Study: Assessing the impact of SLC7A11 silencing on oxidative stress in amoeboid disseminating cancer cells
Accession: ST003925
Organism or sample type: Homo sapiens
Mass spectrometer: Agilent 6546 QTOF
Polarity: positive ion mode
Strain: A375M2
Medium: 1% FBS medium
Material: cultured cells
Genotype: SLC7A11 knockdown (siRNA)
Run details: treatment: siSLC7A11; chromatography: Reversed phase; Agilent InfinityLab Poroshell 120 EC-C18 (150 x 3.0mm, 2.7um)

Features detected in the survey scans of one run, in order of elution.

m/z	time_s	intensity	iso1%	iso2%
193.096	425	2.3e4	-	-
339.201	425	1.1e4	21	-
250.092	425	9.4e3	-	-
316.112	425	8.7e3	-	-
109.063	426	2.1e4	-	-
303.105	426	1.4e4	-	-
298.095	426	9.5e3	-	-
162.065	426	9.0e3	-	-
257.123	426	8.5e3	-	-
282.139	426	6.3e3	-	-
338.094	426	5.7e3	-	-
237.133	426	5.2e3	-	-
239.101	427	1.5e4	-	-
214.927	427	1.5e4	-	-
194.116	427	7.8e3	-	-
109.004	428	2.3e4	-	-
249.134	428	1.1e4	22	-
328.196	428	1.1e4	23	-
182.057	428	9.3e3	-	-
366.077	428	6.7e3	-	-
435.207	428	5.7e3	-	-
311.152	429	2.0e4	17	-
318.964	429	7.4e3	-	-
377.124	429	6.7e3	-	-
183.112	430	1.7e4	15	-
155.081	430	1.4e4	-	-
157.096	430	1.1e4	-	-
459.022	431	2.5e4	13	-
289.076	431	1.5e4	16	-
634.985	431	8.8e3	-	-
481.003	431	8.4e3	-	-
139.086	431	5.5e3	-	-
443.045	431	5.4e3	-	-
656.962	431	5.2e3	-	-
256.164	432	6.9e3	-	-
239.033	432	6.1e3	-	-
396.895	433	1.1e4	-	-
169.133	434	1.6e4	-	-
493.032	434	6.2e3	-	-
110.059	435	2.4e4	-	-
153.101	435	1.8e4	-	-
317.070	435	1.7e4	18	-
230.057	435	1.6e4	-	-
242.131	435	1.5e4	-	-
311.054	435	1.2e4	-	-
201.077	435	1.1e4	-	-
662.980	435	1.0e4	25	-
525.191	435	8.2e3	-	-
142.086	436	2.3e4	17	-
279.071	436	1.5e4	-	-
374.910	436	1.2e4	-	-
630.989	436	7.7e3	-	-
299.120	436	6.9e3	-	-
168.063	436	6.2e3	-	-
122.059	436	6.1e3	-	-
127.059	437	1.4e4	-	-
195.074	437	5.8e3	-	-
213.086	437	5.8e3	-	-
186.075	438	9.9e3	-	-
262.164	438	8.7e3	-	-
125.070	438	6.2e3	-	-
454.180	440	1.2e4	-	-
374.915	441	1.0e4	-	-
477.008	442	8.1e3	-	-
159.065	442	6.5e3	-	-
414.845	442	5.3e3	-	-
109.004	443	2.6e4	-	-
455.027	444	1.9e4	16	-
126.062	444	1.3e4	-	-
291.037	444	8.1e3	-	-
194.102	444	5.9e3	-	-
460.983	445	1.2e4	-	-
186.057	445	6.9e3	-	-
197.989	445	6.6e3	-	-
296.121	445	5.8e3	-	-
557.119	445	5.1e3	-	-
505.215	445	5.1e3	-	-
311.053	446	2.1e4	18	-
317.070	446	1.7e4	16	-
143.081	446	1.6e4	-	-
376.147	446	9.0e3	-	-
583.152	446	7.9e3	-	-
285.020	446	7.2e3	-	-
493.029	446	7.0e3	-	-
700.926	446	6.5e3	-	-
108.044	446	6.0e3	-	-
684.957	446	5.9e3	-	-
662.979	447	1.3e4	24	-
508.997	447	1.2e4	-	-
330.128	447	1.1e4	-	-
524.963	447	8.5e3	-	-
471.039	447	7.6e3	38	-
352.110	447	6.3e3	-	-
473.029	447	5.1e3	-	-
322.136	448	7.2e3	-	-
209.126	449	1.0e4	-	-
253.115	450	2.6e4	17	-
273.029	450	1.9e4	17	-
258.070	450	7.4e3	-	-
199.143	450	5.3e3	-	-
448.983	451	1.3e4	-	-
470.964	451	5.2e3	-	-
127.060	452	1.7e4	-	-
206.047	452	8.5e3	-	-
469.139	452	6.3e3	-	-
319.025	452	6.1e3	-	-
624.947	452	5.4e3	-	-
122.096	453	2.0e4	14	-
160.075	453	1.8e4	16	-
200.138	453	7.7e3	-	-
153.995	453	7.2e3	-	-
201.078	453	6.5e3	-	-
122.081	454	5.3e3	-	-
225.123	455	7.1e3	-	-
255.107	455	6.2e3	-	-
121.050	455	5.4e3	-	-
252.143	455	5.3e3	-	-
227.137	456	1.8e4	12	-
247.128	456	8.5e3	-	-
243.132	456	8.0e3	-	-
286.175	456	7.7e3	-	-
118.927	456	7.6e3	-	-
169.096	457	1.3e4	-	-
450.809	457	7.9e3	-	-
180.929	458	2.0e4	-	-
258.881	458	8.0e3	-	-
218.910	458	6.8e3	-	-
922.003	458	5.1e3	-	-
239.966	459	1.1e4	-	-
176.979	459	7.6e3	-	-
304.886	459	6.0e3	-	-
146.972	459	5.9e3	-	-
374.903	460	1.4e4	-	-
196.916	460	1.2e4	-	-
102.942	460	7.0e3	-	-
240.169	460	6.5e3	-	-
127.072	460	6.1e3	-	-
567.927	460	5.6e3	-	-
117.930	461	1.3e4	-	-
626.769	461	6.6e3	-	-
236.909	461	5.8e3	-	-
648.752	461	5.1e3	-	-
126.936	462	1.2e4	-	-
397.207	462	9.8e3	-	-
282.892	462	6.8e3	-	-
218.053	463	1.0e4	-	-
302.891	464	7.5e3	-	-
198.072	464	7.4e3	-	-
497.165	464	6.2e3	-	-
282.892	464	5.8e3	-	-
279.064	465	8.1e3	-	-
233.891	465	5.2e3	-	-
325.185	466	1.1e4	-	-
325.069	466	8.0e3	-	-
118.946	466	6.3e3	-	-
266.111	466	6.0e3	-	-
183.112	467	1.0e4	-	-
372.870	467	9.3e3	-	-
545.947	468	5.9e3	-	-
405.197	468	5.7e3	-	-
186.075	469	6.6e3	-	-
498.990	469	6.1e3	-	-
492.976	469	5.7e3	-	-
477.007	470	1.1e4	17	-
165.030	470	1.0e4	-	-
668.934	470	5.9e3	-	-
492.973	470	5.4e3	-	-
169.133	471	2.4e4	20	-
167.081	471	2.3e4	18	-
196.124	471	2.0e4	-	-
503.209	471	1.8e4	28	-
401.977	471	1.4e4	-	-
104.064	471	1.1e4	-	-
153.102	471	9.3e3	-	-
279.069	471	9.0e3	-	-
630.989	471	7.6e3	-	-
555.958	471	6.9e3	-	-
652.970	471	6.2e3	-	-
444.142	471	6.1e3	-	-
439.050	471	5.6e3	-	-
168.064	471	5.5e3	-	-
204.033	472	1.1e4	-	-
243.169	472	6.1e3	-	-
632.788	472	5.3e3	-	-
485.356	473	1.2e4	-	-
196.916	473	9.4e3	-	-
104.049	473	7.2e3	-	-
465.163	473	7.0e3	31	-
394.851	473	5.1e3	-	-
468.279	474	2.5e4	22	-
132.052	474	1.3e4	-	-
449.222	474	8.4e3	-	-
610.805	474	7.2e3	-	-
423.959	474	6.5e3	-	-
200.090	475	9.5e3	-	-
577.938	475	5.3e3	-	-
188.067	476	1.6e4	18	-
210.049	476	1.4e4	14	-
100.075	476	9.4e3	-	-
364.018	476	8.1e3	-	-
